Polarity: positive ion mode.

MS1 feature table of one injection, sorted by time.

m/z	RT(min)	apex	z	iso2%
290.576	1.80	1.3e1	-	-
439.093	1.80	8.1e0	-	-
323.088	1.81	4.6e1	-	-
698.070	1.81	5.2e0	-	-
130.974	1.82	2.2e1	-	-
114.976	1.83	9.1e0	-	-
388.988	1.83	7.1e0	-	-
542.062	1.84	4.5e1	-	-
297.106	1.84	1.3e1	-	-
115.039	1.84	5.1e0	-	-
139.968	1.84	5.1e0	-	-
355.077	1.87	2.3e1	-	-
205.122	1.87	1.6e1	-	-
538.127	1.87	1.3e1	-	-
129.015	1.87	5.9e0	-	-
484.123	1.88	4.6e1	-	-
119.052	1.88	4.5e1	-	-
666.082	1.88	2.2e1	-	-
213.986	1.89	4.3e1	-	-
307.586	1.89	3.9e1	-	-
241.162	1.89	3.5e1	-	-
189.963	1.89	3.2e1	-	-
148.061	1.90	1.0e1	-	-
169.021	1.92	3.6e1	-	-
233.151	1.92	3.4e1	-	-
307.594	1.92	9.1e0	-	-
145.056	1.92	6.3e0	-	-
155.013	1.93	2.1e1	-	-
128.956	1.94	2.5e1	-	-
274.146	1.94	5.1e0	-	-
123.052	1.97	6.2e0	-	-
137.071	1.98	4.7e1	-	-
588.120	1.98	4.6e1	-	-
121.070	1.98	2.9e1	-	-
268.682	1.98	5.2e0	-	-
130.974	1.99	2.0e1	-	-
114.978	1.99	5.5e0	-	-
155.007	2.00	3.1e1	-	-
229.159	2.00	2.4e1	-	-
145.963	2.00	1.1e1	-	-
115.968	2.01	7.1e0	-	-
158.967	2.02	3.8e1	-	-
116.074	2.02	1.8e1	-	-
275.997	2.03	8.1e0	-	-
107.073	2.03	5.1e0	-	-
158.962	2.04	2.6e1	-	-
153.068	2.05	2.5e1	-	-
478.233	2.05	5.1e0	-	-
186.080	2.06	1.0e1	-	-
139.005	2.06	6.1e0	-	-
142.980	2.06	8.7e0	-	-
114.971	2.07	1.3e1	-	-
239.114	2.08	2.1e1	-	-
133.055	2.08	5.6e0	-	-
143.124	2.09	1.3e1	-	-
114.976	2.09	1.0e1	-	-
111.024	2.10	1.3e1	-	-
128.954	2.11	2.5e1	-	-
112.965	2.11	5.1e0	-	-
241.159	2.11	2.3e1	-	-
184.063	2.11	1.9e1	-	-
102.095	2.12	1.9e1	-	-
100.513	2.12	7.2e0	-	-
215.143	2.12	6.5e0	-	-
241.890	2.13	5.1e0	-	-
130.055	2.15	8.1e0	-	-
169.984	2.15	6.8e0	-	-
115.970	2.17	9.3e0	-	-
123.047	2.17	1.6e1	-	-
117.940	2.17	7.4e0	-	-
185.952	2.19	1.2e1	-	-
569.147	2.21	1.8e1	-	-
158.964	2.22	4.4e1	-	-
156.013	2.24	8.1e0	-	-
137.063	2.25	6.1e0	-	-
130.973	2.26	3.1e1	-	-
112.017	2.26	5.1e0	-	-
160.079	2.27	2.7e1	-	-
128.956	2.27	2.9e1	-	-
182.079	2.30	1.0e1	-	-
102.092	2.31	2.0e1	-	-
347.204	2.31	2.0e1	-	-
303.150	2.31	1.9e1	-	-
115.966	2.32	9.7e0	-	-
139.964	2.32	8.1e0	-	-
147.084	2.32	6.9e0	-	-
121.124	2.32	5.1e0	-	-
143.965	2.34	1.6e1	-	-
139.039	2.35	1.6e1	-	-
110.019	2.37	6.1e0	-	-
128.955	2.38	2.7e1	-	-
158.010	2.38	7.1e0	-	-
112.962	2.38	6.9e0	-	-
179.056	2.40	1.4e1	-	-
115.964	2.40	9.1e0	-	-
112.023	2.40	5.1e0	-	-
321.107	2.42	2.6e1	-	-
459.213	2.42	1.2e1	-	-
169.056	2.44	2.8e1	-	-
116.071	2.44	6.1e0	-	-
137.970	2.44	5.1e0	-	-
187.066	2.44	1.3e1	-	-
128.954	2.45	2.6e1	-	-
100.512	2.45	9.1e0	-	-
215.144	2.46	2.0e1	-	-
138.055	2.46	1.9e1	-	-
112.017	2.46	9.1e0	-	-
201.013	2.47	1.6e1	-	-
128.957	2.48	3.3e1	-	-
145.932	2.48	6.1e0	-	-
114.974	2.49	1.0e1	-	-
107.072	2.49	6.1e0	-	-
148.062	2.49	5.1e0	-	-
116.075	2.51	2.5e1	-	-
534.222	2.55	9.6e0	-	-
149.066	2.55	3.3e1	-	-
100.512	2.56	1.0e1	-	-
193.940	2.57	6.1e0	-	-
110.021	2.59	6.1e0	-	-
137.064	2.60	3.7e1	-	-
434.164	2.60	3.3e1	-	-
114.977	2.60	8.5e0	-	-
128.956	2.61	3.1e1	-	-
182.985	2.62	1.4e1	-	-
504.244	2.62	1.0e1	-	-
100.520	2.62	8.1e0	-	-
202.953	2.62	6.1e0	-	-
114.973	2.64	1.2e1	-	-
139.022	2.64	6.1e0	-	-
308.083	2.65	8.1e0	-	-
107.073	2.65	8.1e0	-	-
261.046	2.66	2.0e1	-	-
139.979	2.67	1.3e1	-	-
186.967	2.68	1.7e1	-	-
130.971	2.69	3.4e1	-	-
115.968	2.69	1.4e1	-	-
155.005	2.70	3.6e1	-	-
102.096	2.70	2.6e1	-	-
221.127	2.71	4.5e1	-	-
149.028	2.71	8.1e0	-	-
100.515	2.71	7.1e0	-	-
185.992	2.73	1.4e1	-	-
132.104	2.73	1.0e1	-	-
139.968	2.74	1.1e1	-	-
112.017	2.74	9.1e0	-	-
201.132	2.75	1.2e1	-	-
236.946	2.76	8.1e0	-	-
246.152	2.77	3.0e1	-	-
158.091	2.77	1.2e1	-	-
241.893	2.77	6.1e0	-	-
404.156	2.77	3.0e1	-	-
171.031	2.77	7.1e0	-	-
159.970	2.77	6.1e0	-	-
331.008	2.78	3.1e1	-	-
159.035	2.78	2.3e1	-	-
274.176	2.78	1.6e1	-	-
331.199	2.78	1.1e1	-	-
115.973	2.78	8.2e0	-	-
260.165	2.79	3.8e1	-	-
186.966	2.79	2.3e1	-	-
155.006	2.80	3.8e1	-	-
223.111	2.82	1.6e1	-	-
120.085	2.82	1.0e1	-	-
110.019	2.82	1.0e1	-	-
107.076	2.82	5.1e0	-	-
130.974	2.82	2.4e1	-	-
346.213	2.83	1.9e1	-	-
130.969	2.84	2.8e1	-	-
138.060	2.84	6.1e0	-	-
259.052	2.85	4.3e1	1	-
254.088	2.85	1.5e1	-	-
159.037	2.86	2.1e1	-	-
132.103	2.88	1.8e1	-	-
231.174	2.89	4.6e1	-	-
102.095	2.89	2.8e1	-	-
158.014	2.92	7.5e0	-	-
111.989	2.93	7.1e0	-	-
350.069	2.93	3.3e1	-	-
335.119	2.93	2.3e1	-	-
155.008	2.95	3.2e1	-	-
143.966	2.95	1.0e1	-	-
145.930	2.95	1.0e1	-	-
116.077	2.95	1.0e1	-	-
139.965	2.96	1.2e1	-	-
359.235	2.96	9.5e0	-	-
107.073	2.98	6.1e0	-	-
235.063	2.99	1.3e1	-	-
100.512	3.01	9.1e0	-	-
139.028	3.01	7.1e0	-	-
185.991	3.02	1.6e1	-	-
261.135	3.03	3.0e1	-	-
186.966	3.03	2.7e1	-	-
130.971	3.04	3.5e1	-	-
115.969	3.04	1.3e1	-	-
114.972	3.04	8.8e0	-	-
110.022	3.05	1.1e1	-	-
757.181	3.11	2.3e1	-	-
111.522	3.11	5.1e0	-	-
155.005	3.13	3.2e1	-	-
112.973	3.13	7.1e0	-	-
112.017	3.15	9.2e0	-	-
230.167	3.17	1.1e1	-	-
115.964	3.19	1.0e1	-	-
182.968	3.19	8.1e0	-	-
117.937	3.19	6.1e0	-	-
146.064	3.20	4.0e1	-	-
574.240	3.20	2.6e1	-	-
192.072	3.21	2.4e1	-	-
295.177	3.24	2.3e1	-	-
166.088	3.25	1.2e1	-	-
177.061	3.25	1.0e1	-	-
158.007	3.26	1.0e1	-	-
241.897	3.26	6.1e0	-	-
114.972	3.26	7.0e0	-	-
111.025	3.28	2.0e1	-	-
128.956	3.29	3.8e1	-	-
102.015	3.29	9.1e0	-	-
338.096	3.30	3.1e1	-	-
117.963	3.30	7.2e0	-	-
138.986	3.31	6.1e0	-	-
169.055	3.32	1.6e1	-	-
362.215	3.32	6.0e0	-	-
261.158	3.33	3.0e1	-	-
112.014	3.33	1.2e1	-	-
100.508	3.33	8.1e0	-	-
186.955	3.35	1.9e1	-	-
121.129	3.35	5.1e0	-	-
731.184	3.36	9.1e0	-	-
169.978	3.36	8.1e0	-	-
112.961	3.36	8.1e0	-	-
201.016	3.37	2.1e1	-	-
190.054	3.37	3.2e1	-	-
115.963	3.37	1.1e1	-	-
582.155	3.38	1.3e1	-	-
130.973	3.39	3.2e1	-	-
111.523	3.41	5.1e0	-	-
341.142	3.42	1.7e1	-	-
155.004	3.42	3.6e1	-	-
117.939	3.42	6.1e0	-	-
111.967	3.42	5.1e0	-	-
110.023	3.43	1.0e1	-	-
482.017	3.44	1.0e1	-	-
112.020	3.45	1.1e1	-	-
261.129	3.45	7.1e0	-	-
201.013	3.46	2.0e1	-	-
157.996	3.46	9.9e0	-	-
169.980	3.46	6.1e0	-	-
186.963	3.47	2.1e1	-	-
145.935	3.48	9.1e0	-	-
177.056	3.48	6.2e0	-	-
155.007	3.48	2.8e1	-	-
130.971	3.49	3.4e1	-	-
107.075	3.49	7.5e0	-	-
142.965	3.50	1.1e1	-	-
115.971	3.51	8.1e0	-	-
182.989	3.52	1.6e1	-	-
155.004	3.53	3.1e1	-	-
102.095	3.53	2.8e1	1	-
111.987	3.53	1.6e1	-	-
233.985	3.54	1.7e1	-	-
100.510	3.54	1.1e1	-	-
139.988	3.55	1.0e1	-	-
743.214	3.56	1.6e1	-	-
438.200	3.57	4.4e1	-	-
111.022	3.57	3.3e1	-	-
201.014	3.57	1.8e1	-	-
114.974	3.58	9.1e0	-	-
143.964	3.59	1.1e1	-	-
145.971	3.59	8.1e0	-	-
607.607	3.60	4.6e1	-	-
681.076	3.60	2.8e1	-	-
318.044	3.60	1.8e1	-	-
581.876	3.60	1.3e1	-	-
603.141	3.61	3.2e1	-	-
597.152	3.61	2.8e1	-	-
437.177	3.61	1.0e1	-	-
115.967	3.61	8.8e0	-	-
100.013	3.64	5.1e0	-	-
368.127	3.64	1.8e1	-	-
110.017	3.65	1.3e1	-	-
565.171	3.66	2.5e1	-	-
393.168	3.67	8.1e0	-	-
293.124	3.68	4.2e1	-	-
147.048	3.68	3.2e1	-	-
457.104	3.68	7.1e0	-	-
280.079	3.69	1.5e1	-	-
111.979	3.69	1.2e1	-	-
773.224	3.70	2.5e1	-	-
100.512	3.70	1.5e1	-	-
117.963	3.70	8.1e0	-	-
743.206	3.71	3.6e1	-	-
184.992	3.71	6.1e0	-	-
155.010	3.73	2.5e1	-	-
111.991	3.73	1.3e1	-	-
112.020	3.73	1.2e1	-	-
185.995	3.74	1.5e1	-	-
111.024	3.75	2.8e1	-	-
130.975	3.76	3.0e1	-	-
408.194	3.76	2.6e1	-	-
201.012	3.76	1.8e1	-	-
169.987	3.77	1.0e1	-	-
603.137	3.79	4.7e1	-	-
609.112	3.79	3.3e1	-	-
1217.218	3.79	2.8e1	-	-
924.152	3.79	1.7e1	-	-
1219.218	3.79	1.4e1	-	-
338.044	3.79	8.1e0	-	-
100.509	3.80	1.1e1	-	-
407.195	3.80	7.1e0	-	-
635.065	3.81	4.5e1	-	-
338.553	3.81	3.5e1	-	-
1796.373	3.81	1.7e1	-	-
923.650	3.81	9.1e0	-	-
461.121	3.81	1.3e1	-	-
693.098	3.81	8.3e0	-	-
647.144	3.81	7.1e0	-	-
110.023	3.82	1.0e1	-	-
115.972	3.82	6.1e0	-	-
158.969	3.83	4.5e1	-	-
727.201	3.83	3.6e1	-	-
389.255	3.83	9.1e0	-	-
158.967	3.84	4.2e1	-	-
130.972	3.85	3.2e1	-	-
128.956	3.85	2.9e1	-	-
112.023	3.85	1.4e1	-	-
318.038	3.86	2.3e1	-	-
629.134	3.86	2.0e1	-	-
409.190	3.86	1.3e1	-	-
143.970	3.86	8.1e0	-	-
586.108	3.86	8.1e0	-	-
619.080	3.88	2.4e1	-	-
1199.219	3.88	2.1e1	-	-
185.992	3.89	1.6e1	-	-
102.097	3.90	2.2e1	-	-
201.009	3.90	1.4e1	-	-
1231.223	3.90	6.1e0	-	-
614.413	3.92	2.6e1	-	-
711.090	3.92	1.2e1	-	-
186.962	3.92	1.9e1	-	-
644.172	3.93	4.4e1	-	-
545.045	3.93	3.1e1	-	-
773.210	3.93	7.1e0	-	-
130.969	3.94	2.8e1	-	-
110.018	3.95	9.1e0	-	-
787.203	3.96	3.5e1	-	-
111.022	3.96	3.0e1	-	-
757.222	3.97	4.5e1	-	-
155.006	3.97	2.9e1	-	-
436.192	3.97	8.1e0	-	-
142.970	3.97	6.1e0	-	-
291.182	3.98	4.3e1	-	-
567.141	3.98	6.1e0	-	-
422.169	3.99	3.5e1	-	-
145.939	3.99	7.3e0	-	-
110.022	4.00	1.1e1	-	-
156.002	4.00	6.5e0	-	-
227.172	4.02	2.8e1	-	-
191.148	4.03	3.7e1	-	-
155.009	4.03	2.9e1	-	-
130.975	4.03	2.5e1	-	-
403.267	4.03	1.2e1	-	-
272.122	4.04	3.4e1	-	-
593.121	4.05	4.4e1	-	-
1748.397	4.05	4.1e1	-	-
330.552	4.06	3.0e1	-	-
565.393	4.06	2.7e1	-	-
603.123	4.06	2.5e1	-	-
708.069	4.06	2.0e1	-	-
727.216	4.07	4.6e1	-	-
595.163	4.07	3.7e1	-	-
753.173	4.08	1.1e1	-	-
787.231	4.08	4.4e1	-	-
479.045	4.08	4.1e1	-	-
1070.134	4.08	3.0e1	-	-
143.959	4.09	1.2e1	-	-
729.080	4.09	7.1e0	-	-
145.944	4.10	8.1e0	-	-
128.953	4.11	3.0e1	-	-
114.975	4.11	9.1e0	-	-
102.095	4.12	2.2e1	-	-
568.438	4.15	2.1e1	-	-
445.123	4.15	1.7e1	-	-
201.012	4.15	1.6e1	-	-
666.070	4.15	9.1e0	-	-
1183.224	4.16	4.2e1	-	-
1129.305	4.16	3.6e1	-	-
111.025	4.16	2.3e1	-	-
182.992	4.16	1.5e1	-	-
665.082	4.17	2.1e1	-	-
565.867	4.17	1.1e1	-	-
697.187	4.17	7.1e0	-	-
619.584	4.18	9.1e0	-	-
319.128	4.18	8.1e0	-	-
129.135	4.18	8.1e0	-	-
633.118	4.20	1.1e1	-	-
373.246	4.21	8.8e0	-	-
130.971	4.22	2.8e1	-	-
186.963	4.22	2.1e1	-	-
158.009	4.22	1.2e1	-	-
301.169	4.22	6.1e0	-	-
